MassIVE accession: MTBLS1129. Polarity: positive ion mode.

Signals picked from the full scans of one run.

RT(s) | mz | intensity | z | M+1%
343 | 229.269 | 6.8e3 | - | -
343 | 609.234 | 5.4e3 | 1 | 28
343 | 257.975 | 4.1e3 | 1 | 24
344 | 231.907 | 5.5e3 | - | -
344 | 300.292 | 3.9e4 | 1 | 17
344 | 284.292 | 1.4e4 | 1 | 16
344 | 322.271 | 1.4e4 | 1 | 19
344 | 252.269 | 8.5e3 | 1 | 19
344 | 264.268 | 6.2e3 | - | -
344 | 266.284 | 5.2e3 | 1 | 20
344 | 257.979 | 3.9e3 | - | -
345 | 300.288 | 3.7e4 | 1 | 18
345 | 149.059 | 9.4e3 | - | -
346 | 61.008 | 6.3e3 | - | -
346 | 363.148 | 4.0e3 | - | -
346 | 358.167 | 5.9e3 | - | -
346 | 410.265 | 9.8e3 | 1 | 23
346 | 490.225 | 2.7e4 | 1 | 19
346 | 474.258 | 2.7e4 | 1 | 21
346 | 447.183 | 2.4e4 | 1 | 17
346 | 434.266 | 1.8e4 | 1 | 21
346 | 311.258 | 1.6e4 | 1 | 20
346 | 452.494 | 8.1e3 | - | -
347 | 245.615 | 2.5e4 | 2 | 20
347 | 470.196 | 4.3e3 | - | -
347 | 416.338 | 2.7e4 | 1 | 23
348 | 492.275 | 1.1e4 | 2 | 50
348 | 500.332 | 7.1e3 | 1 | 26
348 | 258.130 | 3.9e3 | - | -
348 | 513.298 | 3.4e4 | 2 | 51
348 | 308.616 | 3.3e4 | 2 | 31
348 | 595.266 | 2.5e4 | 1 | 23
348 | 532.278 | 2.3e4 | 1 | 20
348 | 258.650 | 2.0e4 | 2 | 43
348 | 242.285 | 1.7e4 | - | -
348 | 457.232 | 1.7e4 | 1 | 20
348 | 494.841 | 1.6e4 | 1 | 32
348 | 476.314 | 1.5e4 | 1 | 23
348 | 275.644 | 1.5e4 | - | -
348 | 516.539 | 1.4e4 | - | -
